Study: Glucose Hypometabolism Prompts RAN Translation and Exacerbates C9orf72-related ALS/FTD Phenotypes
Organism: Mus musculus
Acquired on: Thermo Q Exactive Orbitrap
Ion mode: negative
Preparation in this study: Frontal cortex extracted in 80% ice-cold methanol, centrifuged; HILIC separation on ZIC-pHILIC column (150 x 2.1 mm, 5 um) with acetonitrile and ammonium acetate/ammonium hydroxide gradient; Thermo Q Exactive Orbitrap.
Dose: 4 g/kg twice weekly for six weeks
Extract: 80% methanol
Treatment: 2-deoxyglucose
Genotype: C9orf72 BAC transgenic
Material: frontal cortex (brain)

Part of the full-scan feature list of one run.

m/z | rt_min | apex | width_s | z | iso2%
313.004 | 10.94 | 1.5e5 | 13 | - | -
471.070 | 10.94 | 1.3e5 | 10 | - | -
384.060 | 10.94 | 9.3e4 | 7 | - | -
688.172 | 10.94 | 8.9e4 | 7 | - | -
169.062 | 10.94 | 3.7e4 | 25 | - | -
213.007 | 10.94 | 3.5e4 | 6 | - | -
404.014 | 10.96 | 3.2e5 | 13 | - | -
229.002 | 10.96 | 2.8e5 | 17 | - | -
382.033 | 10.96 | 2.4e5 | 11 | - | -
116.972 | 10.96 | 1.5e5 | 25 | - | -
502.010 | 10.96 | 9.9e4 | 10 | - | -
127.004 | 10.96 | 9.9e4 | 42 | - | -
715.101 | 10.96 | 9.6e4 | 12 | 1 | -
360.087 | 10.96 | 6.2e4 | 13 | - | -
565.098 | 10.96 | 6.0e4 | 7 | - | -
172.001 | 10.96 | 5.7e4 | 29 | - | -
384.030 | 10.96 | 5.4e4 | 11 | - | -
202.072 | 10.96 | 5.2e4 | 43 | - | -
381.031 | 10.98 | 3.3e5 | 19 | - | -
536.067 | 10.98 | 2.9e5 | 8 | 1 | -
305.045 | 10.98 | 2.1e5 | 25 | - | -
556.093 | 10.98 | 1.3e5 | 10 | - | -
379.015 | 10.98 | 9.5e4 | 12 | - | -
406.011 | 10.98 | 7.8e4 | 11 | - | -
153.019 | 10.98 | 5.8e4 | 108 | - | -
753.086 | 10.98 | 5.7e4 | 6 | - | -
587.080 | 10.98 | 5.5e4 | 10 | - | -
216.099 | 10.98 | 5.2e4 | 13 | - | -
299.025 | 10.98 | 3.1e4 | 17 | - | -
537.099 | 10.98 | 3.0e4 | 7 | - | -
211.035 | 10.98 | 3.0e4 | 11 | - | -
876.185 | 11.00 | 1.3e5 | 8 | - | -
86.516 | 11.00 | 9.1e4 | 11 | - | -
321.046 | 11.00 | 6.7e4 | 22 | - | -
78.959 | 11.00 | 6.7e4 | 8 | - | -
520.072 | 11.00 | 6.0e4 | 10 | - | -
399.041 | 11.00 | 5.3e4 | 11 | - | -
77.016 | 11.00 | 4.3e4 | 6 | - | -
288.957 | 11.00 | 3.7e4 | 8 | - | -
86.025 | 11.00 | 3.2e4 | 24 | - | -
419.068 | 11.00 | 2.9e4 | 7 | - | -
78.958 | 11.00 | 2.6e4 | 8 | - | -
268.930 | 11.02 | 8.2e4 | 10 | - | -
122.985 | 11.02 | 7.4e4 | 10 | - | -
228.064 | 11.02 | 6.8e4 | 14 | - | -
208.046 | 11.02 | 6.2e4 | 12 | - | -
158.910 | 11.02 | 5.6e4 | 47 | - | -
213.026 | 11.02 | 5.3e4 | 10 | - | -
199.170 | 11.02 | 5.1e4 | 54 | - | -
444.033 | 11.02 | 3.8e4 | 8 | - | -
290.954 | 11.02 | 3.1e4 | 13 | - | -
134.025 | 11.02 | 3.0e4 | 19 | - | -
99.020 | 11.02 | 2.6e4 | 12 | - | -
271.960 | 11.04 | 2.4e5 | 12 | - | -
346.230 | 11.04 | 5.1e4 | 7 | - | -
712.188 | 11.04 | 3.8e4 | 7 | - | -
182.810 | 11.04 | 3.7e4 | 8 | - | -
157.006 | 11.04 | 3.6e4 | 22 | - | -
509.114 | 11.04 | 3.6e4 | 12 | - | -
115.051 | 11.04 | 3.2e4 | 19 | - | -
196.054 | 11.04 | 2.9e4 | 10 | - | -
173.118 | 11.04 | 2.8e4 | 18 | - | -
181.062 | 11.04 | 2.5e4 | 19 | - | -
269.962 | 11.06 | 2.2e5 | 14 | - | -
80.917 | 11.06 | 1.9e5 | 14 | - | -
78.919 | 11.06 | 1.8e5 | 14 | - | -
428.059 | 11.06 | 1.2e5 | 11 | - | -
249.055 | 11.06 | 1.1e5 | 14 | - | -
89.022 | 11.06 | 4.4e4 | 16 | - | -
150.002 | 11.06 | 3.9e4 | 13 | - | -
170.082 | 11.06 | 3.3e4 | 18 | - | -
176.817 | 11.08 | 3.1e5 | 11 | - | -
222.765 | 11.08 | 2.6e5 | 7 | - | -
180.813 | 11.08 | 2.3e5 | 8 | - | -
224.763 | 11.08 | 1.9e5 | 7 | - | -
254.882 | 11.08 | 1.1e5 | 17 | - | -
220.767 | 11.08 | 9.7e4 | 7 | - | -
142.917 | 11.08 | 9.0e4 | 10 | - | -
140.919 | 11.08 | 6.9e4 | 11 | - | -
425.146 | 11.08 | 4.3e4 | 8 | - | -
205.072 | 11.08 | 4.2e4 | 27 | - | -
219.175 | 11.08 | 3.1e4 | 19 | - | -
185.057 | 11.08 | 2.8e4 | 23 | - | -
168.067 | 11.08 | 2.6e4 | 12 | - | -
324.083 | 11.08 | 2.5e4 | 7 | - | -
122.025 | 11.10 | 2.8e5 | 26 | - | -
294.029 | 11.10 | 2.5e5 | 19 | 1 | -
127.897 | 11.10 | 2.1e5 | 27 | - | -
252.884 | 11.10 | 1.1e5 | 16 | - | -
286.060 | 11.10 | 1.1e5 | 22 | - | -
223.798 | 11.10 | 1.1e5 | 11 | - | -
230.115 | 11.10 | 1.0e5 | 12 | - | -
154.028 | 11.10 | 8.4e4 | 13 | - | -
221.800 | 11.10 | 7.6e4 | 11 | - | -
225.796 | 11.10 | 6.1e4 | 11 | - | -
836.206 | 11.10 | 4.9e4 | 8 | - | -
515.094 | 11.10 | 3.9e4 | 13 | - | -
244.059 | 11.10 | 3.9e4 | 12 | - | -
217.083 | 11.10 | 3.9e4 | 16 | - | -
119.030 | 11.10 | 3.1e4 | 13 | - | -
129.030 | 11.10 | 3.1e4 | 18 | - | -
145.087 | 11.10 | 3.0e4 | 24 | - | -
284.268 | 11.10 | 2.9e4 | 19 | - | -
230.067 | 11.12 | 3.3e5 | 11 | - | -
386.003 | 11.12 | 2.8e5 | 8 | - | -
489.143 | 11.12 | 1.9e5 | 11 | - | -
334.126 | 11.12 | 1.3e5 | 11 | - | -
312.937 | 11.12 | 8.6e4 | 12 | - | -
245.078 | 11.12 | 5.7e4 | 12 | - | -
225.044 | 11.12 | 4.0e4 | 12 | - | -
139.051 | 11.12 | 3.8e4 | 22 | - | -
199.134 | 11.12 | 3.7e4 | 14 | - | -
179.045 | 11.12 | 3.4e4 | 13 | - | -
256.236 | 11.12 | 3.3e4 | 17 | - | -
168.836 | 11.12 | 3.2e4 | 6 | - | -
72.574 | 11.12 | 3.1e4 | 5 | - | -
371.974 | 11.12 | 2.9e4 | 7 | - | -
218.006 | 11.12 | 2.5e4 | 16 | - | -
388.001 | 11.14 | 2.7e5 | 8 | - | -
333.049 | 11.14 | 8.4e4 | 12 | - | -
216.830 | 11.14 | 7.4e4 | 11 | - | -
675.121 | 11.14 | 7.2e4 | 11 | - | -
486.056 | 11.14 | 6.7e4 | 16 | - | -
796.226 | 11.14 | 6.4e4 | 12 | - | -
158.127 | 11.14 | 5.1e4 | 49 | - | -
83.025 | 11.14 | 4.1e4 | 55 | - | -
171.020 | 11.14 | 3.8e4 | 26 | - | -
167.046 | 11.14 | 3.6e4 | 17 | - | -
161.035 | 11.14 | 3.5e4 | 20 | - | -
332.045 | 11.14 | 3.3e4 | 7 | - | -
172.830 | 11.14 | 3.2e4 | 5 | - | -
286.912 | 11.14 | 2.7e4 | 7 | - | -
498.104 | 11.16 | 2.6e5 | 10 | 1 | -
214.833 | 11.16 | 1.5e5 | 13 | - | -
431.091 | 11.16 | 1.1e5 | 12 | - | -
496.088 | 11.16 | 1.1e5 | 10 | - | -
174.993 | 11.16 | 1.1e5 | 24 | - | -
232.979 | 11.16 | 9.1e4 | 17 | - | -
193.014 | 11.16 | 5.0e4 | 36 | - | -
404.044 | 11.16 | 4.0e4 | 7 | - | -
138.056 | 11.16 | 3.5e4 | 17 | - | -
169.850 | 11.16 | 3.5e4 | 8 | - | -
180.030 | 11.16 | 3.2e4 | 10 | - | -
127.076 | 11.16 | 3.0e4 | 14 | - | -
119.001 | 11.16 | 2.8e4 | 14 | - | -
256.992 | 11.16 | 2.6e4 | 13 | - | -
272.089 | 11.18 | 2.1e5 | 12 | - | -
203.869 | 11.18 | 6.9e4 | 10 | - | -
325.078 | 11.18 | 5.8e4 | 11 | - | -
132.982 | 11.18 | 5.4e4 | 20 | - | -
144.111 | 11.18 | 3.7e4 | 20 | - | -
249.150 | 11.18 | 3.5e4 | 11 | - | -
141.092 | 11.18 | 3.4e4 | 18 | - | -
138.031 | 11.18 | 3.1e4 | 13 | - | -
119.025 | 11.18 | 2.9e4 | 24 | - | -
305.345 | 11.18 | 2.7e4 | 5 | - | -
212.835 | 11.20 | 1.5e5 | 13 | - | -
76.521 | 11.20 | 1.2e5 | 11 | - | -
288.066 | 11.20 | 8.7e4 | 12 | - | -
87.020 | 11.20 | 6.6e4 | 59 | - | -
516.114 | 11.20 | 6.0e4 | 8 | - | -
382.063 | 11.20 | 4.8e4 | 12 | - | -
159.103 | 11.20 | 4.4e4 | 10 | - | -
318.077 | 11.20 | 3.6e4 | 8 | - | -
150.020 | 11.20 | 2.8e4 | 11 | - | -
635.142 | 11.22 | 2.0e5 | 13 | 1 | -
324.093 | 11.22 | 6.9e4 | 10 | - | -
205.867 | 11.22 | 5.2e4 | 11 | - | -
344.033 | 11.22 | 4.8e4 | 8 | - | -
150.056 | 11.22 | 4.7e4 | 23 | - | -
291.028 | 11.22 | 3.9e4 | 19 | - | -
201.113 | 11.22 | 3.4e4 | 24 | - | -
141.056 | 11.22 | 3.3e4 | 23 | - | -
166.022 | 11.22 | 3.2e4 | 8 | - | -
239.140 | 11.22 | 2.9e4 | 6 | - | -
172.958 | 11.24 | 2.4e5 | 18 | - | -
481.100 | 11.24 | 1.4e5 | 8 | - | -
159.066 | 11.24 | 1.3e5 | 20 | - | -
135.045 | 11.24 | 9.9e4 | 154 | - | -
123.056 | 11.24 | 7.6e4 | 59 | - | -
305.939 | 11.24 | 6.3e4 | 5 | - | -
120.012 | 11.24 | 4.6e4 | 10 | - | -
175.061 | 11.24 | 4.5e4 | 23 | - | -
149.945 | 11.24 | 4.5e4 | 4 | - | -
155.035 | 11.24 | 4.0e4 | 22 | - | -
143.046 | 11.24 | 3.7e4 | 13 | - | -
367.990 | 11.24 | 3.3e4 | 10 | - | -
382.135 | 11.24 | 3.2e4 | 7 | - | -
482.108 | 11.26 | 2.9e5 | 12 | 1 | -
470.061 | 11.26 | 1.0e5 | 9 | - | -
347.025 | 11.26 | 4.9e4 | 13 | - | -
118.041 | 11.26 | 3.8e4 | 18 | - | -
191.039 | 11.26 | 2.9e4 | 17 | - | -
267.072 | 11.28 | 9.7e4 | 13 | - | -
371.083 | 11.28 | 6.5e4 | 8 | - | -
173.045 | 11.28 | 5.8e4 | 17 | - | -
355.979 | 11.28 | 5.3e4 | 20 | - | -
497.093 | 11.28 | 4.6e4 | 17 | - | -
185.118 | 11.28 | 4.3e4 | 8 | - | -
212.999 | 11.28 | 4.2e4 | 12 | - | -
